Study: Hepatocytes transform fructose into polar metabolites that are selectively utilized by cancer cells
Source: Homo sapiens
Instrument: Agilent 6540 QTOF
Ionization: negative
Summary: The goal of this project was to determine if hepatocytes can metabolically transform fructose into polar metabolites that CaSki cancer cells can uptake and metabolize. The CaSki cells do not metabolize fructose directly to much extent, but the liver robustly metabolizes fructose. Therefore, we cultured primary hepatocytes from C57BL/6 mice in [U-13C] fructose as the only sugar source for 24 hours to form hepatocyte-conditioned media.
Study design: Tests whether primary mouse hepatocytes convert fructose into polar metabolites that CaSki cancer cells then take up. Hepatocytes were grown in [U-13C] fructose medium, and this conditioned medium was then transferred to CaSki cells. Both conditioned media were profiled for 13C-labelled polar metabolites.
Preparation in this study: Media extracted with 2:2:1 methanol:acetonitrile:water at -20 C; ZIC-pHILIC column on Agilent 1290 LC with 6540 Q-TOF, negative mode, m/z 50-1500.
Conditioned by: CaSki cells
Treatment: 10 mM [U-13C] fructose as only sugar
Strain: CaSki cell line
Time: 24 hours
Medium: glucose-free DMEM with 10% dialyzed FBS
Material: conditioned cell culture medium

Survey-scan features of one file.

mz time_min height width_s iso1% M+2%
294.979 0.38 3.5e3 44 - -
272.925 0.51 2.0e3 33 - -
274.130 1.01 3.9e3 6 28 -
272.125 1.01 3.3e3 11 - -
273.131 1.03 2.8e4 6 32 -
287.146 1.03 3.1e3 9 - -
259.116 1.03 2.8e3 5 28 -
280.137 1.04 2.2e3 7 - -
481.338 1.06 1.1e4 6 36 -
664.316 1.06 3.5e3 5 - -
692.348 1.06 3.2e3 6 - -
489.284 1.06 3.2e3 10 - -
465.301 1.06 2.2e3 7 40 -
417.214 1.06 2.1e3 8 - -
499.318 1.06 2.1e3 5 47 -
298.947 1.08 7.6e4 5 6 6
325.188 1.08 4.2e4 8 21 -
311.173 1.08 3.9e4 9 19 8
339.204 1.08 3.0e4 7 22 9
297.157 1.08 1.5e4 8 16 -
885.561 1.08 9.7e3 6 52 -
435.961 1.08 3.6e3 6 - -
636.285 1.08 2.4e3 6 - -
888.577 1.08 2.3e3 7 58 -
281.252 1.09 5.6e4 7 21 -
327.236 1.09 1.4e4 6 24 -
265.152 1.09 1.2e4 7 17 -
248.083 1.09 5.2e3 8 38 -
301.221 1.09 3.2e3 8 - -
329.251 1.09 2.7e3 4 - -
255.237 1.11 2.7e5 9 16 2
253.221 1.11 2.2e4 7 20 -
279.236 1.11 1.7e4 7 21 -
303.237 1.11 9.2e3 6 29 -
267.235 1.11 4.7e3 7 24 -
311.296 1.11 3.4e3 10 - -
447.140 1.11 3.0e3 7 34 -
251.204 1.11 2.2e3 7 - -
225.186 1.11 2.0e3 7 - -
227.204 1.13 1.8e4 6 19 -
377.165 1.13 7.9e3 5 - -
309.176 1.13 7.7e3 8 24 -
277.149 1.13 7.3e3 6 - -
482.181 1.13 6.9e3 8 51 -
239.133 1.13 5.8e3 7 - -
241.220 1.13 4.9e3 8 - -
209.088 1.13 4.5e3 8 - -
249.978 1.13 3.5e3 70 - -
271.231 1.13 3.5e3 9 - -
353.054 1.13 2.8e3 7 - -
277.215 1.13 2.6e3 7 - -
293.180 1.14 3.6e5 6 18 -
199.173 1.14 6.6e3 7 - -
347.112 1.14 4.6e3 6 - -
297.248 1.14 4.2e3 10 27 -
320.106 1.14 3.2e3 10 40 -
587.366 1.14 3.1e3 5 - -
915.612 1.14 2.7e3 6 74 31
356.175 1.14 2.5e3 8 - -
1175.794 1.14 2.0e3 6 - -
283.268 1.16 1.4e5 11 20 3
697.298 1.16 1.3e4 6 46 -
60.993 1.16 1.2e4 8 - -
740.333 1.16 7.9e3 6 37 16
712.301 1.16 6.8e3 6 40 21
768.365 1.16 4.7e3 6 40 -
498.176 1.16 4.5e3 8 36 -
215.042 1.16 3.6e3 6 - -
684.270 1.16 3.3e3 6 42 -
655.429 1.16 2.6e3 7 53 -
291.001 1.16 2.3e3 9 - -
646.620 1.16 2.2e3 7 52 -
365.124 1.18 8.2e3 7 - -
61.989 1.18 7.0e3 23 - -
870.596 1.18 6.7e3 7 - -
171.141 1.18 5.2e3 6 - -
842.568 1.18 3.3e3 8 59 -
894.596 1.18 3.2e3 6 - -
872.618 1.18 3.1e3 8 - -
351.223 1.18 2.2e3 7 30 -
157.126 1.19 5.1e4 6 10 -
820.581 1.19 1.0e4 8 53 33
848.615 1.19 5.8e3 8 56 -
299.261 1.19 5.3e3 9 23 -
846.600 1.19 4.7e3 7 - -
818.567 1.19 3.8e3 8 53 -
868.582 1.19 3.6e3 7 59 -
794.567 1.19 2.8e3 9 44 -
896.612 1.19 2.6e3 7 55 -
96.976 1.19 2.5e3 52 - -
223.067 1.19 2.5e3 5 - -
866.566 1.19 2.4e3 9 56 -
280.268 1.21 2.3e4 8 - -
289.106 1.21 2.0e4 5 19 -
225.084 1.21 7.5e3 6 - -
667.198 1.21 7.2e3 8 44 22
278.253 1.21 4.5e3 8 - -
201.026 1.21 4.2e3 7 - -
355.170 1.21 3.1e3 8 - -
844.582 1.21 2.2e3 8 - -
874.667 1.21 2.1e3 9 - -
333.095 1.23 1.5e5 6 19 7
192.052 1.23 3.6e4 6 13 5
205.162 1.23 1.2e4 9 17 -
243.995 1.23 9.8e3 6 - -
417.079 1.23 8.4e3 6 - -
395.068 1.23 2.7e3 5 - -
355.073 1.23 2.7e3 7 - -
265.113 1.24 2.8e4 7 18 -
385.173 1.24 1.9e4 8 - -
641.218 1.24 1.2e4 5 36 20
156.069 1.24 1.0e4 6 - -
145.051 1.24 6.7e3 10 - -
329.238 1.24 4.6e3 6 - -
244.991 1.24 3.4e3 5 - -
435.060 1.24 2.6e3 6 - -
601.303 1.24 2.2e3 5 - -
307.116 1.26 4.5e5 6 17 6
615.238 1.26 3.7e4 5 38 16
329.098 1.26 2.1e4 6 17 -
351.039 1.26 1.3e4 6 22 -
763.571 1.26 9.5e3 10 51 21
143.109 1.26 6.8e3 8 - -
369.090 1.26 4.9e3 6 - -
370.110 1.26 4.5e3 5 - -
391.097 1.26 4.3e3 7 - -
190.053 1.26 3.0e3 6 - -
343.097 1.26 2.4e3 6 - -
413.082 1.26 2.1e3 7 - -
187.010 1.28 1.3e4 8 9 -
514.290 1.28 8.3e3 8 36 -
242.180 1.29 2.1e3 14 - -
142.053 1.33 7.3e3 6 - -
182.048 1.36 2.3e4 5 12 -
207.016 1.36 2.5e3 7 - -
213.041 1.38 3.4e3 6 - -
279.086 1.38 2.9e3 5 - -
129.058 1.39 1.7e6 7 6 1
163.042 1.39 9.4e4 5 10 -
115.077 1.39 1.7e4 4 8 -
91.056 1.39 1.7e4 6 9 -
169.051 1.39 6.1e3 7 - -
464.305 1.39 2.2e3 9 50 -
189.114 1.39 2.0e3 10 - -
187.100 1.43 7.3e3 7 - -
202.112 1.43 4.2e3 4 - -
239.106 1.43 3.0e3 7 - -
170.120 1.43 2.4e3 8 - -
206.085 1.44 5.1e4 5 15 -
262.583 1.44 1.9e4 4 33 -
172.994 1.44 1.1e4 11 - -
548.153 1.44 7.3e3 5 33 -
205.121 1.44 4.0e3 4 - -
327.082 1.44 3.2e3 6 - -
151.041 1.44 2.8e3 7 - -
185.083 1.44 2.1e3 12 - -
353.053 1.46 5.8e5 5 20 -
526.171 1.46 7.5e4 5 31 11
165.058 1.46 6.5e4 4 13 3
375.036 1.46 3.0e4 6 25 -
172.101 1.46 1.3e4 4 - -
415.028 1.46 9.1e3 5 - -
481.000 1.46 4.4e3 5 - -
391.008 1.46 3.1e3 6 - -
142.016 1.46 2.9e3 21 - -
520.994 1.46 2.6e3 5 - -
115.042 1.48 3.7e5 4 6 -
192.069 1.48 2.8e5 4 11 -
176.041 1.48 6.3e4 3 9 -
333.095 1.48 5.1e4 5 20 -
178.054 1.48 2.6e4 3 - -
685.209 1.48 1.9e4 4 38 -
454.116 1.48 1.6e4 3 - -
158.084 1.48 7.9e3 3 - -
342.101 1.48 7.8e3 4 41 -
135.047 1.48 6.1e3 4 - -
121.031 1.48 5.6e3 5 - -
74.025 1.48 5.6e3 4 - -
276.053 1.48 5.4e3 5 - -
667.197 1.48 3.8e3 3 - -
371.062 1.48 3.5e3 4 - -
190.056 1.48 2.8e3 8 - -
860.275 1.48 2.4e3 5 55 -
275.050 1.48 2.1e3 5 - -
307.116 1.49 2.3e5 4 17 -
351.106 1.49 4.4e4 4 21 -
228.130 1.49 2.2e4 4 - -
373.088 1.49 2.0e4 4 21 -
395.070 1.49 6.6e3 6 - -
146.030 1.49 4.6e3 5 - -
291.104 1.49 3.2e3 6 - -
310.119 1.49 2.6e3 6 - -
389.064 1.49 2.2e3 3 - -
479.053 1.49 2.1e3 3 - -
281.111 1.51 1.2e4 10 - -
218.107 1.53 2.6e4 8 13 -
174.960 1.53 7.6e3 17 - -
196.942 1.53 2.9e3 16 - -
244.912 1.63 3.1e3 17 - -
562.877 1.74 2.4e3 35 - -
